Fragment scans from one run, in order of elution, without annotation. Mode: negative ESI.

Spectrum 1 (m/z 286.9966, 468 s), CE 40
110.942 74
115.152 58
123.016 58
151.866 50
158.834 40
163.204 85
183.866 41
198.148 54
221.983 39
225.024 128
225.081 45
228.842 54
231.121 47
243.811 43
247.784 93
253.962 58
271.090 999
276.204 43

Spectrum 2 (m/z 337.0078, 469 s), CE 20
108.985 223
128.999 859
130.968 376
153.031 485
160.164 280
185.002 495
193.009 380
201.002 902
201.964 127
215.156 205
226.199 156
228.991 999
246.991 118
255.006 510
257.315 78
277.327 82
293.208 340
311.728 788

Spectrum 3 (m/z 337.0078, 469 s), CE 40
102.141 110
104.995 597
116.995 999
118.990 547
121.164 144
122.134 92
135.006 523
140.993 642
152.987 158
154.979 647
161.044 799
167.054 402
188.071 108
202.994 365
209.892 96
218.126 156
257.822 101
308.097 367

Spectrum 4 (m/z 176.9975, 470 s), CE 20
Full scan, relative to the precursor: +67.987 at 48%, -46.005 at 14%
101.030 49
106.003 111
106.042 62
107.934 69
112.135 59
118.054 62
120.942 49
122.008 402
122.024 57
128.996 999
129.050 55
131.865 49
150.899 69
150.959 56
154.197 50
163.961 63
172.191 55
175.082 63

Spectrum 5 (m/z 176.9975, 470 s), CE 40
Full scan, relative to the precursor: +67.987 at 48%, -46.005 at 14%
108.024 999
111.903 238
112.847 286
117.088 428
122.901 359
124.133 808
130.167 412
138.003 291
139.018 285
143.964 349
146.095 629
147.084 333
147.147 238
159.904 439
167.119 618
172.940 907

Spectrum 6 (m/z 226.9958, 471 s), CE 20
106.932 65
108.147 88
111.074 77
116.886 59
120.950 59
121.023 60
146.145 60
150.921 71
154.993 999
159.197 82
171.080 88
175.018 70
178.015 106
191.842 54
193.048 127
196.829 55
197.982 88
207.045 59

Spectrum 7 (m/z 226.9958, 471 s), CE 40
100.033 148
114.995 472
116.158 112
116.967 103
128.993 999
129.160 122
138.179 152
148.022 162
171.125 108
171.886 121
175.860 189
178.930 189
179.988 148
203.797 148
206.980 202
216.850 144
216.922 189
224.050 121

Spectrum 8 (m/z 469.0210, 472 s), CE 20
135.081 564
182.986 583
215.091 675
252.989 719
253.007 936
265.217 539
278.984 337
284.007 405
297.018 377
301.005 386
305.003 999
326.001 351
326.986 519
345.312 525
383.076 540
396.357 724
409.005 478
437.397 740

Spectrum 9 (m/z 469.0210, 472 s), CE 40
117.123 139
135.009 570
135.082 336
140.991 710
184.996 451
190.099 492
236.999 510
264.987 999
284.993 462
291.985 559
300.995 392
302.988 301
306.976 203
321.052 186
348.981 461
358.987 289
367.154 297
401.029 495

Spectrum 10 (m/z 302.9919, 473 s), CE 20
128.994 810
136.010 190
141.017 612
143.860 58
168.087 61
176.022 92
176.990 999
177.043 50
178.995 313
187.076 57
197.005 122
216.977 138
222.984 613
230.143 230
234.984 69
274.900 88
282.972 609
300.836 77

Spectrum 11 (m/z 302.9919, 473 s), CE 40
105.949 62
147.001 999
152.861 85
155.096 89
162.146 111
166.983 149
170.153 53
171.832 105
201.165 138
203.122 44
218.938 93
223.000 236
246.107 49
264.288 62
283.865 262
287.144 62
287.822 44
298.314 62

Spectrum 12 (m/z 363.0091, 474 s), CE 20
126.988 98
152.995 99
180.988 999
188.992 168
238.995 160
252.991 221
254.986 494
258.963 764
259.058 518
275.272 135
276.991 540
277.123 98
278.984 643
298.964 517
319.012 509
322.981 852
323.680 373
335.109 101

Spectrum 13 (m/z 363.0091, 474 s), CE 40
104.047 127
104.990 520
109.108 93
134.945 56
152.960 56
164.023 999
185.946 48
188.997 155
190.991 728
197.205 64
205.006 372
205.842 52
252.900 116
255.011 281
265.284 80
290.773 56
294.001 64
329.890 64

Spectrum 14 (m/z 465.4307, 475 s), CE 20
168.958 10
241.002 68
241.960 166
242.006 14
252.983 35
255.040 109
297.020 53
313.012 81
321.031 38
324.820 21
325.978 57
338.988 95
342.981 55
345.969 90
359.001 22
359.998 56
403.168 11
465.429 999

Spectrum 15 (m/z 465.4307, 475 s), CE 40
142.990 451
154.995 212
155.972 40
179.997 364
202.010 362
230.971 243
250.990 653
252.273 64
252.991 102
256.980 415
317.016 194
335.988 490
341.297 418
346.003 414
363.288 999
424.454 63
450.876 53
465.430 996

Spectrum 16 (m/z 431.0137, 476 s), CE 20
125.092 531
145.004 784
213.012 723
213.184 408
214.990 651
226.996 308
232.981 420
236.017 506
239.985 999
256.987 644
263.017 642
267.005 750
278.986 886
279.031 335
288.987 854
325.034 453
331.015 949
371.010 703

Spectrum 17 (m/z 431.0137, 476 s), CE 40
108.993 999
117.941 115
127.040 419
131.011 582
154.072 243
190.992 531
199.016 397
206.986 281
226.989 624
240.986 143
246.991 193
262.002 320
278.983 602
290.990 503
302.983 354
320.001 292
328.982 717
414.290 121

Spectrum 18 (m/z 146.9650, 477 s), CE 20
110.923 551
115.866 349
125.115 456
126.898 600
127.844 699
128.078 580
128.872 751
128.899 999
128.974 449
129.121 250
130.078 349
132.145 349
143.027 500

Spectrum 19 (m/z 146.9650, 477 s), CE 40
107.148 36
111.922 32
112.954 48
113.902 73
119.927 24
133.937 24
140.061 24
143.187 999

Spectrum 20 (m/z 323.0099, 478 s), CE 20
120.988 507
133.097 61
139.011 999
139.059 57
154.158 68
156.990 963
165.013 649
173.865 68
178.991 535
198.998 884
203.068 102
210.095 70
219.003 664
231.268 72
263.717 53
280.013 53
287.109 53
313.941 53

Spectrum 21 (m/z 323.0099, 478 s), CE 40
121.049 118
128.995 999
129.042 55
135.163 55
151.036 450
162.199 249
166.989 398
180.945 68
184.130 86
191.015 68
203.063 87
211.952 223
229.748 74
235.154 203
240.769 98
249.117 92
251.862 56
292.108 452

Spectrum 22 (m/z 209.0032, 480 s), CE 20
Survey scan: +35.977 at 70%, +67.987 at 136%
105.032 999
105.956 59
111.110 74
117.070 326
117.944 57
136.817 57
140.115 92
141.861 49
144.933 57
152.995 86
153.025 180
169.795 57
169.915 53
197.811 90
199.060 74
201.895 74
202.004 172
204.233 44

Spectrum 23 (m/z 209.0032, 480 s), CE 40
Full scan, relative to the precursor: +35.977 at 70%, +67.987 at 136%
106.893 579
117.899 444
126.921 526
136.174 398
138.179 368
138.870 579
142.007 436
142.102 379
143.910 425
160.913 579
163.934 608
169.085 264
179.202 473
180.945 315
184.007 999
189.207 421
192.174 315
198.931 473

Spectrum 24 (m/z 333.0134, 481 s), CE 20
105.057 518
141.116 67
148.886 59
177.038 58
186.022 83
200.037 98
201.890 245
206.985 816
221.891 264
245.007 999
252.980 650
258.012 71
263.329 575
272.141 198
285.732 59
315.371 147
316.131 67
328.088 73

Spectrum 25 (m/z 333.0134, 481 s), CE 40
104.996 57
123.005 223
137.003 999
145.965 68
166.056 68
171.025 88
178.987 661
179.018 80
181.007 603
188.997 745
189.088 118
208.989 719
209.025 66
223.810 83
235.044 76
252.984 601
268.755 72
315.168 257

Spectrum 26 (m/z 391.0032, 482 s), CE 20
140.987 615
176.000 341
206.997 841
229.874 148
230.987 419
246.953 676
247.008 120
266.984 460
286.992 543
290.986 866
293.001 999
293.023 273
296.049 99
304.957 180
306.999 267
323.774 174
371.366 203
380.264 159

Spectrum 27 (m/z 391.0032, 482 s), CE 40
102.880 87
122.111 58
173.191 64
216.990 811
217.202 58
217.782 73
243.274 54
255.124 999
259.730 65
265.040 181
269.279 54
270.994 627
295.033 59
302.757 54
306.921 70
316.768 58
332.237 61
384.417 55

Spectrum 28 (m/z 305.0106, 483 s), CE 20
103.070 71
116.992 999
139.986 113
140.993 825
141.017 107
152.995 757
156.989 520
169.835 77
181.009 555
187.004 326
192.203 260
196.117 188
209.005 492
216.982 197
265.142 179
272.972 573
273.880 82
295.951 383

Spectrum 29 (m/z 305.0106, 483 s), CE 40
102.866 40
106.907 138
108.853 58
114.087 54
128.996 999
129.027 56
137.012 168
140.098 69
140.994 361
144.181 80
178.991 102
190.986 59
194.768 514
194.795 82
194.815 47
214.007 199
234.254 51
292.090 44

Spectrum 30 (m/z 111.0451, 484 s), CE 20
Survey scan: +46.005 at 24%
101.012 712
101.780 654
103.360 439
105.320 332
106.455 380
106.491 497
106.580 393
106.835 237
108.256 999
109.416 454

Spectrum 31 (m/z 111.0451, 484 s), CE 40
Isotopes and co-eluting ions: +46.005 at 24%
101.744 999
106.128 189
108.408 366
109.075 332

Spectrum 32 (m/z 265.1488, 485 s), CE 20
113.142 116
121.145 82
125.952 94
134.897 156
140.881 81
170.022 735
170.126 75
181.146 75
182.186 110
188.228 87
195.009 191
195.798 81
204.986 999
224.996 318
240.737 234
244.979 209
244.996 769
250.803 76

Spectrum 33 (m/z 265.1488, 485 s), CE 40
105.949 55
109.067 51
116.079 51
116.968 42
122.011 38
123.128 59
128.993 999
144.189 64
173.851 42
186.838 38
187.176 51
202.983 43
214.183 38
221.938 399
226.780 42
231.998 44
252.132 62
261.008 47

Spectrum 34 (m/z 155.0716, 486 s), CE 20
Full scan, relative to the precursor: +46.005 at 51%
104.936 577
107.108 624
111.004 313
119.038 312
121.862 375
124.889 312
125.831 437
129.908 624
129.936 999
139.823 875

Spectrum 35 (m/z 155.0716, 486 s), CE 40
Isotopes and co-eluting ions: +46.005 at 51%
109.806 492
112.463 999
113.628 869
114.493 536
116.399 320
118.867 265
119.387 493
124.613 530
129.750 306
132.725 417
137.750 417
138.486 530
140.774 344
141.513 568
146.566 493
147.856 341
152.248 492
153.244 532

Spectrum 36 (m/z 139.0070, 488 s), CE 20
102.866 392
104.896 178
107.898 999
109.056 190
112.849 257
115.033 179
119.908 289
135.143 357

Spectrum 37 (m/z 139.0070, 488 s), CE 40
109.113 445
113.057 334
114.035 446
117.157 278
121.931 286
125.866 999
126.867 834

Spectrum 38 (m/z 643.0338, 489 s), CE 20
170.200 999
229.064 613
270.256 676
284.974 618
309.130 696
313.165 604
322.995 741
339.008 630
342.048 597
352.976 593
375.953 901
378.982 661
383.008 699
391.010 620
413.015 766
421.010 625
458.985 647
499.020 786

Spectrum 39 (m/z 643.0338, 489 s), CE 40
132.990 611
168.068 480
169.009 683
212.976 659
226.962 865
268.985 631
322.989 479
335.031 574
346.084 591
353.006 515
364.005 509
385.978 658
394.991 570
398.986 694
402.969 999
417.189 698
497.049 587
551.419 613

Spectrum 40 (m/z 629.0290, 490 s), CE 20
113.060 480
125.022 425
185.023 605
226.107 412
255.040 359
268.004 344
269.212 362
269.246 405
284.997 455
290.998 520
382.036 342
399.012 328
402.980 330
416.996 387
431.998 511
464.991 999
484.972 331
489.013 346

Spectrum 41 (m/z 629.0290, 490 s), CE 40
132.005 686
138.066 510
170.988 942
174.995 482
177.093 455
180.992 459
203.991 999
214.995 435
260.998 775
284.975 427
300.989 895
327.249 545
349.010 566
381.024 778
398.978 574
408.992 542
473.268 468
531.995 547

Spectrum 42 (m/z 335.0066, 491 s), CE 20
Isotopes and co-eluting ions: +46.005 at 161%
140.994 464
144.992 999
154.030 245
161.000 707
198.982 680
210.979 411
215.014 501
218.232 899
221.005 740
226.997 267
228.988 255
231.046 127
247.002 344
266.984 364
267.241 122
274.778 97
295.003 462
309.374 185

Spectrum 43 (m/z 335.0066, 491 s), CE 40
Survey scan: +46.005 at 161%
118.997 779
136.087 41
151.994 212
157.990 984
163.801 67
169.822 46
187.890 53
190.794 217
219.018 999
221.052 82
228.159 71
236.772 79
241.039 37
255.072 45
264.961 264
265.955 46
288.935 44
318.725 405

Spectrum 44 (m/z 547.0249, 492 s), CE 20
112.982 999
127.073 881
164.981 705
229.011 581
230.998 834
247.046 499
264.994 436
270.985 766
280.999 499
303.003 440
340.982 502
343.020 477
354.991 665
358.981 386
402.989 642
403.011 554
467.009 393
487.058 400

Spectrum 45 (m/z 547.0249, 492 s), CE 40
137.060 352
151.011 625
162.997 421
244.975 390
250.991 536
256.021 380
261.984 659
276.990 376
299.976 999
300.985 514
311.989 602
316.999 398
324.984 386
328.981 439
339.018 322
342.976 653
343.006 462
359.005 738

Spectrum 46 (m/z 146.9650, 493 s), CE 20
100.036 454
116.042 455
128.127 818
128.828 549
131.056 469
137.832 818
138.956 454
142.109 545
142.927 999
144.127 636

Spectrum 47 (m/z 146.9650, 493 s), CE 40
103.056 324
109.133 291
111.037 810
113.091 390
130.908 501
133.109 999
133.893 194
140.052 259
142.014 260
144.085 460

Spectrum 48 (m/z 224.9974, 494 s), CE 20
107.981 68
111.055 86
120.870 120
130.070 91
133.949 106
137.885 77
143.139 111
153.843 94
155.937 63
164.995 999
165.059 129
172.082 61
182.952 188
184.985 444
202.949 68
212.849 77
221.254 77
221.756 68

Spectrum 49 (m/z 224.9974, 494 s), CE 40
102.032 306
103.049 334
106.103 251
112.950 999
115.018 278
117.993 418
136.939 501
143.143 306
157.967 745
174.893 334
180.866 279
181.053 306
181.835 261
182.896 339
189.945 481
190.832 409
212.074 328
222.082 418

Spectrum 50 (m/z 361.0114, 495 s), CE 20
105.127 85
107.022 109
122.900 129
162.101 86
181.151 109
198.080 95
218.988 484
225.997 871
226.026 99
264.989 99
268.732 89
273.000 795
277.859 94
311.365 84
315.676 256
340.982 999
341.040 85
342.949 80

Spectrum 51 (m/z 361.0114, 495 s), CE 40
120.904 224
140.993 360
151.157 420
153.107 106
159.088 85
188.996 410
197.149 144
210.007 272
220.998 797
225.833 191
228.985 565
231.004 496
231.026 73
233.754 73
252.984 999
293.819 103
302.073 85
341.399 157

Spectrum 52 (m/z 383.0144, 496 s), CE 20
113.061 303
128.998 408
192.985 479
204.987 269
210.764 186
211.053 292
238.988 999
252.989 180
265.006 656
278.980 387
305.285 333
319.000 179
321.239 371
322.971 429
322.989 337
343.033 232
351.282 291
365.306 676

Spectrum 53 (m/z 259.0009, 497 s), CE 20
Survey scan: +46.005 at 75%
100.901 90
112.939 115
122.862 90
124.932 107
131.877 90
132.977 288
137.055 95
148.123 91
181.886 106
194.980 999
198.055 98
198.202 147
200.894 77
213.234 606
219.092 91
235.032 82
236.093 139
244.029 87

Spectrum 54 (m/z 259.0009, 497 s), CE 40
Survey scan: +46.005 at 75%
123.148 999
125.144 248
152.102 303
154.154 474
158.138 248
159.189 233
160.829 252
162.137 303
171.202 249
172.070 303
173.115 270
187.033 400
219.020 279
231.003 248
234.190 304
237.243 634
237.732 370
250.143 358

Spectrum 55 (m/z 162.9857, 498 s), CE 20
100.063 603
100.078 999
101.128 388
101.976 383
111.077 613
115.103 625
116.931 383
127.863 842
132.050 494
138.110 386
138.961 997
141.869 790
143.102 995
151.960 469
154.044 923
154.815 995
161.103 634

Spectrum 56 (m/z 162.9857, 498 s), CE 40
102.999 735
103.116 217
106.096 45
106.882 38
109.118 67
113.980 119
121.946 53
122.939 171
123.066 67
129.904 52
135.928 52
146.857 52
152.905 999
153.085 142

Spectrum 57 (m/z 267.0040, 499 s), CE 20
122.026 604
123.000 58
129.841 70
131.861 70
132.821 74
139.063 66
150.852 62
151.875 54
163.003 999
164.126 64
177.130 54
186.983 401
198.996 508
203.841 58
204.060 55
206.981 488
229.763 97
230.847 147

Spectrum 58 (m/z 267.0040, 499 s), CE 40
108.991 999
109.031 34
116.995 203
127.997 28
129.018 51
132.989 93
151.006 20
155.914 83
160.054 60
165.148 44
191.221 22
192.884 20
199.880 22
227.839 25
248.754 22
256.919 30

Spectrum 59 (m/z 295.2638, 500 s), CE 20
107.851 199
108.993 536
124.999 414
131.877 97
159.000 685
169.047 954
169.073 106
206.991 418
207.221 216
207.810 162
224.979 999
226.095 70
243.789 70
247.197 64
274.819 135
278.839 86
279.827 119
283.936 76

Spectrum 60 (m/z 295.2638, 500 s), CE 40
109.133 92
114.121 70
128.991 999
130.865 638
130.889 76
140.065 59
140.996 354
141.824 64
144.043 69
147.992 356
159.865 64
161.915 75
168.890 64
170.090 65
256.902 58
258.208 69
268.715 71
279.048 80

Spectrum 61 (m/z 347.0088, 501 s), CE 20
113.032 99
136.991 146
158.190 158
174.829 206
183.012 187
198.848 573
210.991 197
213.017 858
222.813 106
225.876 149
226.994 257
246.998 595
257.940 469
271.228 63
279.978 63
282.983 999
306.978 613
327.966 74

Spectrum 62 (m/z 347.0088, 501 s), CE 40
112.021 88
135.011 999
151.121 56
173.001 947
173.050 67
202.990 610
207.994 518
231.000 482
231.099 87
240.915 97
241.050 67
246.980 652
251.989 144
294.102 107
315.087 67
330.003 62
338.853 138
341.683 85

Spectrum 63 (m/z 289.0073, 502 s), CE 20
107.008 481
120.954 99
123.072 75
135.007 999
135.030 108
154.197 91
163.090 113
166.996 649
173.000 356
179.927 56
220.996 493
232.069 64
233.892 82
242.954 59
248.991 411
253.154 73
253.907 74
271.962 74

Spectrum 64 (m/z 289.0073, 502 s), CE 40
111.092 94
121.973 79
124.967 81
139.157 94
147.836 119
153.954 102
169.030 999
179.922 96
180.992 111
201.229 71
206.001 196
215.153 221
223.062 102
245.904 103
255.772 79
255.789 137
270.719 118
271.755 79

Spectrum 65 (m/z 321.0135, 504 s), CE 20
106.064 165
126.871 105
130.964 85
146.065 999
147.005 805
172.022 85
178.206 75
181.189 466
186.819 195
187.043 125
246.893 263
251.003 184
251.076 255
260.997 369
283.801 90
290.180 85
292.988 80
301.718 106

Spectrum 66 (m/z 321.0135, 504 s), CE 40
123.992 251
140.998 999
176.876 45
177.941 48
190.997 610
191.023 105
197.933 47
212.828 43
235.992 531
236.021 67
240.986 418
242.196 58
242.730 465
247.883 47
248.726 58
256.273 115
262.871 104
269.194 43

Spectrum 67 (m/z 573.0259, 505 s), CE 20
112.986 999
127.000 479
130.993 780
146.988 474
152.996 468
153.094 362
183.140 428
259.003 281
285.006 310
289.184 309
290.994 359
362.011 310
407.000 799
409.013 494
410.013 363
433.120 423
457.009 318
513.360 280

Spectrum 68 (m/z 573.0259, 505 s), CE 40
118.992 622
153.014 707
153.081 480
193.022 999
227.011 631
232.991 407
252.988 769
277.217 632
280.999 722
284.968 789
288.294 588
309.000 341
341.986 603
342.934 680
368.990 489
388.982 643
408.980 762
437.030 379

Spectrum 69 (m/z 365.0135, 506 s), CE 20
165.023 211
195.942 197
200.998 989
209.006 798
209.232 129
210.941 578
233.986 631
247.020 435
260.996 901
262.996 844
276.984 999
294.235 798
304.972 537
323.305 504
325.321 190
328.130 143
339.974 150
354.232 196

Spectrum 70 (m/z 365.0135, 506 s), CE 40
114.997 999
137.058 332
138.097 219
143.031 109
190.992 887
193.004 475
200.155 104
214.108 137
228.001 130
254.117 166
258.994 455
259.242 131
263.746 131
275.107 130
286.090 382
292.031 167
313.774 116
342.157 412

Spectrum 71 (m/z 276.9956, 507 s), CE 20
106.935 65
111.003 999
170.925 54
173.077 49
173.137 49
186.983 426
187.852 650
198.080 44
212.195 59
218.778 49
221.253 44
225.880 73
229.932 88
235.826 83
255.933 69
261.318 77
270.719 108
272.926 59

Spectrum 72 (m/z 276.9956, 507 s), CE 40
114.943 200
124.160 199
124.928 140
126.128 240
138.848 161
140.098 140
148.894 179
171.193 517
179.061 161
181.807 279
185.998 300
188.911 180
188.997 999
199.055 146
208.218 168
214.017 259
264.101 219
264.214 319

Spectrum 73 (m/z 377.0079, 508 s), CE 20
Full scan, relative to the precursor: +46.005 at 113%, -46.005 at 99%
130.989 279
164.831 109
193.022 641
228.994 809
246.751 109
290.035 124
293.001 592
296.995 999
304.089 80
309.380 380
316.999 837
320.199 104
322.793 334
354.885 109
355.117 88
356.984 802
359.150 378
374.765 125

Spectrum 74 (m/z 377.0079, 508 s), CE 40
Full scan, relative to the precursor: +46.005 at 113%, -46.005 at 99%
111.005 951
116.995 761
118.001 999
132.004 82
140.992 626
156.004 510
161.019 161
167.997 86
183.005 951
186.997 715
198.978 288
222.999 381
227.000 89
276.176 392
316.997 590
318.826 128
325.189 97
364.965 688

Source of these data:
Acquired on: Agilent 6560 Ion Mobility
Preparation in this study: Cell lysis, methanol protein precipitation, MTBE liquid-liquid extraction with SPLASH LIPIDOMIX; hydrophobic phase analysed by reversed-phase LC-MS (Hypersil GOLD aQ) on Agilent 6560 ion mobility, negative mode.
Sample: run type: pooled QC; method: negative mode, DDA, reversed phase lipidomics; material: Kidney; chromatography: Reversed phase; Thermo Hypersil GOLD aQ (100 x 2.1mm,1.9um)
Data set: Hypertonic stress promotes intracellular lipid accumulation via glutamine anaplerosis
